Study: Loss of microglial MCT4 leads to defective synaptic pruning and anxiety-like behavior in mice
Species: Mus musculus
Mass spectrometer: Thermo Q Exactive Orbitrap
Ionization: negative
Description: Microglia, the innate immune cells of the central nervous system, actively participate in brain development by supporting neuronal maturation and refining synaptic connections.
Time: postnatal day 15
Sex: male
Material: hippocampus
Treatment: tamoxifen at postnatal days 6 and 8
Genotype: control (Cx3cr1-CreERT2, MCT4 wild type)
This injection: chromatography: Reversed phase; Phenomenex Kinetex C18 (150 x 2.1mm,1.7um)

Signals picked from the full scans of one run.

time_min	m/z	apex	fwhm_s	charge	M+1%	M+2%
2.07	459.202	2.6e4	3	-	-	-
2.07	822.538	1.3e4	2	-	-	-
2.08	454.273	4.7e4	27	-	-	-
2.08	211.133	2.3e4	2	-	-	-
2.08	421.148	1.9e4	13	1	26	-
2.08	855.502	1.5e4	3	1	58	-
2.08	103.016	1.5e4	3	-	-	-
2.08	255.196	6.3e3	7	-	-	-
2.09	881.518	3.3e4	3	-	-	-
2.09	313.238	6.0e3	5	-	-	-
2.09	468.233	4.7e3	22	-	-	-
2.09	389.350	4.3e3	5	-	-	-
2.10	128.011	1.8e4	3	-	-	-
2.10	149.993	3.7e3	3	-	-	-
2.11	819.518	1.2e4	2	-	-	-
2.11	467.232	1.5e4	34	-	-	-
2.11	838.539	1.2e4	8	-	-	-
2.11	907.534	8.8e3	2	-	-	-
2.11	375.313	6.4e3	8	-	-	-
2.11	368.218	4.8e3	4	-	-	-
2.11	353.208	4.1e3	4	-	-	-
2.12	392.319	6.0e3	9	-	-	-
2.12	479.117	4.5e3	7	-	-	-
2.12	379.244	3.9e3	8	-	-	-
2.12	450.295	3.8e3	7	-	-	-
2.13	109.039	8.3e4	17	-	-	-
2.13	419.151	4.3e4	13	1	28	-
2.13	110.034	3.5e4	13	-	-	-
2.13	82.028	2.8e4	17	-	-	-
2.13	150.066	2.5e4	17	-	-	-
2.13	123.019	1.9e4	12	-	-	-
2.13	177.077	1.5e4	13	-	-	-
2.13	189.077	1.4e4	14	-	-	-
2.13	162.066	1.4e4	12	-	-	-
2.13	158.071	1.0e4	11	-	-	-
2.13	214.073	8.0e3	12	-	-	-
2.13	178.061	7.9e3	13	-	-	-
2.13	140.045	7.6e3	14	-	-	-
2.13	342.176	7.3e3	26	-	-	-
2.13	180.032	7.2e3	7	-	-	-
2.13	108.038	6.8e3	15	-	-	-
2.13	204.088	6.5e3	16	-	-	-
2.13	152.045	5.7e3	15	-	-	-
2.13	343.267	5.7e3	27	-	-	-
2.13	427.181	4.8e3	8	-	-	-
2.13	760.491	4.6e3	12	-	-	-
2.14	134.035	8.6e4	12	1	6	-
2.14	118.003	7.8e4	11	-	-	-
2.14	136.050	3.9e4	16	-	-	-
2.14	119.024	3.4e4	10	-	-	-
2.14	123.030	3.4e4	10	-	-	-
2.14	501.434	2.9e4	2	-	-	-
2.14	138.029	2.5e4	9	-	-	-
2.14	163.025	2.4e4	10	-	-	-
2.14	121.014	2.3e4	9	-	-	-
2.14	186.041	2.2e4	10	-	-	-
2.14	133.998	2.1e4	9	-	-	-
2.14	150.030	2.1e4	9	-	-	-
2.14	121.039	1.8e4	11	-	-	-
2.14	121.003	1.7e4	9	-	-	-
2.14	128.011	1.7e4	3	-	-	-
2.14	98.034	1.7e4	11	-	-	-
2.14	144.030	1.5e4	11	-	-	-
2.14	135.066	1.4e4	13	-	-	-
2.14	160.050	1.3e4	12	-	-	-
2.14	183.067	1.3e4	12	-	-	-
2.14	151.025	1.2e4	12	-	-	-
2.14	202.073	1.1e4	15	-	-	-
2.14	177.041	1.0e4	11	-	-	-
2.14	164.045	1.0e4	10	-	-	-
2.14	169.014	9.8e3	9	-	-	-
2.14	148.025	9.5e3	11	-	-	-
2.14	181.051	9.5e3	12	-	-	-
2.14	126.029	8.5e3	9	-	-	-
2.14	91.012	8.5e3	7	-	-	-
2.14	190.036	8.2e3	14	-	-	-
2.14	148.033	8.2e3	10	-	-	-
2.14	202.036	8.1e3	9	-	-	-
2.14	119.047	7.7e3	9	-	-	-
2.14	140.009	7.7e3	8	-	-	-
2.14	597.367	7.7e3	14	-	-	-
2.14	135.055	7.6e3	16	-	-	-
2.14	179.056	7.3e3	10	-	-	-
2.14	545.263	7.0e3	31	-	-	-
2.14	199.036	6.9e3	12	-	-	-
2.14	211.037	6.7e3	10	-	-	-
2.14	139.025	6.6e3	5	-	-	-
2.14	121.022	6.4e3	11	-	-	-
2.14	191.093	5.9e3	13	-	-	-
2.14	170.010	5.8e3	10	-	-	-
2.14	197.082	5.6e3	21	-	-	-
2.14	124.998	5.4e3	6	-	-	-
2.14	111.055	4.7e3	6	-	-	-
2.14	201.052	4.5e3	6	-	-	-
2.14	92.032	4.4e3	4	-	-	-
2.14	215.068	3.8e3	3	-	-	-
2.15	198.041	1.6e4	9	-	-	-
2.16	124.050	6.8e4	17	-	-	-
2.16	148.050	3.4e4	16	-	-	-
2.16	138.066	2.4e4	23	-	-	-
2.16	96.055	2.4e4	11	-	-	-
2.16	175.061	1.9e4	17	-	-	-
2.16	160.062	1.5e4	13	-	-	-
2.16	106.036	1.2e4	10	-	-	-
2.16	134.895	5.5e3	7	-	-	-
2.16	195.067	5.1e3	3	-	-	-
2.16	176.045	4.2e3	9	-	-	-
2.17	91.029	8.7e4	14	-	-	-
2.17	116.024	8.5e4	8	1	6	-
2.17	117.019	7.4e4	9	-	-	-
2.17	118.040	7.1e4	14	1	8	-
2.17	69.008	5.8e4	7	-	-	-
2.17	104.024	5.3e4	8	-	-	-
2.17	132.019	4.6e4	12	-	-	-
2.17	65.013	4.5e4	10	-	-	-
2.17	107.024	4.5e4	11	-	-	-
2.17	80.000	4.3e4	6	-	-	-
2.17	133.014	3.9e4	10	-	-	-
2.17	66.008	3.7e4	8	-	-	-
2.17	95.023	3.6e4	9	-	-	-
2.17	102.008	3.6e4	7	-	-	-
2.17	107.011	3.4e4	8	-	-	-
2.17	65.997	3.2e4	7	-	-	-
2.17	103.016	3.1e4	8	-	-	-
2.17	68.013	3.0e4	10	-	-	-
2.17	89.013	2.9e4	8	-	-	-
2.17	149.046	2.5e4	12	-	-	-
2.17	295.227	2.4e4	3	-	-	-
2.17	136.014	2.3e4	12	-	-	-
2.17	157.014	1.6e4	9	-	-	-
2.17	271.228	1.6e4	3	-	-	-
2.17	148.014	1.4e4	10	-	-	-
2.17	160.025	1.3e4	9	-	-	-
2.17	79.016	1.3e4	7	-	-	-
2.17	132.030	1.3e4	12	-	-	-
2.17	175.025	1.3e4	10	-	-	-
2.17	82.016	1.2e4	6	-	-	-
2.17	79.029	1.2e4	10	-	-	-
2.17	106.016	1.1e4	8	-	-	-
2.17	162.030	9.7e3	9	-	-	-
2.17	105.032	9.5e3	12	-	-	-
2.17	137.045	9.4e3	10	-	-	-
2.17	128.024	9.2e3	9	-	-	-
2.17	96.019	8.6e3	8	-	-	-
2.17	104.011	8.5e3	11	-	-	-
2.17	85.003	8.3e3	14	-	-	-
2.17	99.990	8.2e3	9	-	-	-
2.17	100.014	8.0e3	5	-	-	-
2.17	72.991	7.7e3	9	-	-	-
2.17	158.022	6.4e3	7	-	-	-
2.17	105.008	6.3e3	9	-	-	-
2.17	115.029	5.9e3	9	-	-	-
2.17	156.019	5.6e3	9	-	-	-
2.17	216.052	4.7e3	8	-	-	-
2.17	149.993	3.9e3	3	-	-	-
2.17	100.998	8.4e4	6	-	-	-
2.17	97.003	5.2e4	6	-	-	-
2.17	94.003	4.2e4	7	-	-	-
2.17	82.039	2.9e4	14	-	-	-
2.17	109.003	2.5e4	7	-	-	-
2.17	121.998	2.2e4	8	-	-	-
2.17	98.023	2.2e4	6	-	-	-
2.17	111.018	2.0e4	9	-	-	-
2.17	106.003	2.0e4	8	-	-	-
2.17	319.227	1.3e4	2	-	-	-
2.17	98.011	1.3e4	6	-	-	-
2.17	115.013	1.2e4	8	-	-	-
2.17	84.007	1.0e4	11	-	-	-
2.17	161.009	9.0e3	16	-	-	-
2.17	67.029	8.8e3	13	-	-	-
2.17	109.998	7.7e3	6	-	-	-
2.17	187.025	6.1e3	11	-	-	-
2.17	100.002	5.8e3	10	-	-	-
2.17	114.018	5.3e3	7	-	-	-
2.17	112.998	5.2e3	6	-	-	-
2.17	375.260	5.0e3	15	-	-	-
2.18	269.212	1.4e4	3	-	-	-
2.18	167.035	1.2e4	10	-	-	-
2.18	148.062	8.3e3	11	-	-	-
2.18	421.298	7.6e3	12	-	-	-
2.18	132.006	7.6e3	12	-	-	-
2.18	194.046	6.9e3	10	-	-	-
2.18	176.057	6.6e3	15	-	-	-
2.18	204.052	5.3e3	8	-	-	-
2.18	149.034	4.0e3	6	-	-	-
2.19	161.046	3.9e4	10	-	-	-
2.19	170.046	3.5e4	10	-	-	-
2.19	174.041	2.7e4	10	-	-	-
2.19	146.046	2.0e4	10	-	-	-
2.19	188.057	1.9e4	10	-	-	-
2.19	96.008	1.9e4	9	-	-	-
2.19	135.019	1.5e4	12	-	-	-
2.19	131.011	1.4e4	11	-	-	-
2.19	80.024	1.2e4	11	-	-	-
2.19	200.057	1.2e4	9	-	-	-
2.19	162.041	1.1e4	10	-	-	-
2.19	213.052	9.3e3	10	-	-	-
2.19	160.014	9.1e3	11	-	-	-
2.19	146.022	8.5e3	16	-	-	-
2.19	227.068	7.7e3	11	-	-	-
